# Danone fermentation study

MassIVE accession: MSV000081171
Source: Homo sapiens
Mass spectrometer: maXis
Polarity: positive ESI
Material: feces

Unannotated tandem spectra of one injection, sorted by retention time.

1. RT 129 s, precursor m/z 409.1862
strong (>30%): 409.189
medium (5-30%): 77.040 139.004 175.099 214.130 215.025 227.070 235.093 237.075 278.164 285.002 371.060 377.126 391.140

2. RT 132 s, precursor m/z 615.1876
strong (>30%): 337.105
medium (5-30%): 301.072 338.107
weak (<5%): 282.167 339.103

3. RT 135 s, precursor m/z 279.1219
strong (>30%): 108.044 124.087 156.011 204.043
medium (5-30%): 92.050 123.083 152.061 157.011 177.060 186.034 188.043 213.113 228.050 251.066

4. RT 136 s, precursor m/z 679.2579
strong (>30%): 337.104 365.136
medium (5-30%): 365.093 366.138
weak (<5%): 142.050 338.113 359.020 369.091 432.925 474.074 537.970 542.973 552.127 619.548

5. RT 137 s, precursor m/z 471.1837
strong (>30%): 471.184
medium (5-30%): 140.076 149.055 151.046 162.088 185.040 202.045 207.044 234.085 253.026 259.082 261.106 441.172 469.182

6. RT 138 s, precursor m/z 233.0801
strong (>30%): 233.080
medium (5-30%): 105.037 215.023
weak (<5%): 101.952 121.107 125.036 132.086 142.045 168.114 173.114 195.043 210.105 215.163 219.086

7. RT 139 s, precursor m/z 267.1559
strong (>30%): 267.157
medium (5-30%): 99.082 116.068 127.114 143.092 169.082 173.098 181.034 187.076 188.050 200.057 244.896 249.107 254.074

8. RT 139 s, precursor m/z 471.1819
strong (>30%): 471.185
medium (5-30%): 138.825 171.053 185.048 211.100 259.078 261.113 270.068 317.070 382.653 388.121 418.898 441.176 469.138

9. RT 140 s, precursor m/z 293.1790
strong (>30%): 293.179
medium (5-30%): 114.104 131.127 157.121 168.997 176.078 181.092 195.085 203.078 214.120 215.022 224.021 231.062 250.989

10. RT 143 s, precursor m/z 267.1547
strong (>30%): 267.157
medium (5-30%): 209.117 249.152
weak (<5%): 105.035 109.958 125.075 158.973 171.140 176.109 180.169 216.968 232.092 252.106 265.135

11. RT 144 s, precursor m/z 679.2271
strong (>30%): 337.103 365.135
medium (5-30%): 337.056 338.109 366.139 371.095 463.140 474.135 476.114 560.113
weak (<5%): 285.071 353.229 367.140 472.109

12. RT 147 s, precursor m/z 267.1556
strong (>30%): 267.158
medium (5-30%): 249.148
weak (<5%): 96.061 127.077 129.068 137.060 175.117 181.130 183.063 185.114 212.773 215.019 221.151 256.072

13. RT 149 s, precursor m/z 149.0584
strong (>30%): 149.059
medium (5-30%): 105.034 135.100
weak (<5%): 105.001 130.008 131.082 141.090 146.056

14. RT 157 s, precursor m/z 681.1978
strong (>30%): 337.104 365.136 366.141 681.199
medium (5-30%): 243.096 283.118 338.109 367.195 375.166 450.134 497.140 519.140 519.180 520.153

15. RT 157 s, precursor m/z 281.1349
strong (>30%): 281.135
medium (5-30%): 139.036 165.089 251.126 265.145
weak (<5%): 123.042 158.994 178.153 195.103 217.070 246.171 251.092 255.051 268.143

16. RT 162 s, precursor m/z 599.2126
strong (>30%): 283.153 337.103
medium (5-30%): 119.049 123.045 160.996 284.159 289.125 289.166 290.164 338.106 342.176 420.180 505.879 578.203

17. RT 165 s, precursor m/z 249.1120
strong (>30%): 249.109
medium (5-30%): 105.070 129.070 131.086 157.065 159.078 168.095 170.071 174.061 201.056 204.080 206.086 211.175 216.073

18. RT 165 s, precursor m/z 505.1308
strong (>30%): 505.127
medium (5-30%): 86.098 149.060 158.983 169.127 203.058 261.053 267.155 277.097 333.865 337.107 459.107 459.242 503.218

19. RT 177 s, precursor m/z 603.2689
strong (>30%): 245.070 263.080 415.163
medium (5-30%): 227.057 416.166 417.164 433.170
weak (<5%): 209.047 228.068 246.072 264.083 365.134

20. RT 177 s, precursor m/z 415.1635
strong (>30%): 227.059 245.070 263.079 415.163
medium (5-30%): 163.036 225.108 246.066 264.086
weak (<5%): 171.034 203.062 210.054 227.024 281.084 319.125

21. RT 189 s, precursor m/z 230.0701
strong (>30%): 105.031 197.011 215.022 225.055 230.069
medium (5-30%): 106.038 147.984 149.062 150.064 160.994 163.029 179.000 193.120 207.053

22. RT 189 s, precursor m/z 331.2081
strong (>30%): 149.059 331.208
medium (5-30%): 105.034 230.067 329.184
weak (<5%): 86.070 105.067 106.037 157.106 165.053 212.993 251.133 255.037 278.057

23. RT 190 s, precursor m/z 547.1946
strong (>30%): 337.105
medium (5-30%): 233.079 338.107
weak (<5%): 181.049 305.745 339.103

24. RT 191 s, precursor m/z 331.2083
strong (>30%): 149.059 331.209
medium (5-30%): 329.193
weak (<5%): 105.034 146.018 184.047 212.091 214.099 244.088 285.065 307.106 328.710 329.117 329.144

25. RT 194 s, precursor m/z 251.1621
strong (>30%): 251.162
weak (<5%): 121.017 129.095 134.097 173.131 180.090 185.072 193.104 195.043 204.132 209.097 211.036 215.022 222.147

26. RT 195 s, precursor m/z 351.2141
strong (>30%): 351.213
medium (5-30%): 163.111 166.084 215.013 227.030 235.102 244.087 247.058 293.171 330.859 341.105 348.291 349.110 349.161

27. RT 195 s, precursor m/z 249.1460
strong (>30%): 249.146
medium (5-30%): 192.096
weak (<5%): 109.054 115.076 132.052 179.036 192.954 197.013 207.080 214.046 220.099 232.089 238.075 247.128

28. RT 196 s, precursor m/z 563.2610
strong (>30%): 337.103
medium (5-30%): 81.035 153.093 165.053 193.133 243.086 251.157 338.105 365.145 401.123 448.030 510.168 516.260 545.291

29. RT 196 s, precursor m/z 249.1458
strong (>30%): 249.147
medium (5-30%): 132.004 152.058 180.081 186.040 191.080 236.127 245.121
weak (<5%): 151.070 151.097 163.077 167.067 177.094 208.096

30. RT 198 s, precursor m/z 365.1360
strong (>30%): 365.135
weak (<5%): 130.995 167.075 177.091 193.082 206.077 226.143 233.038 251.127 271.812 291.155 301.134 308.136 363.177
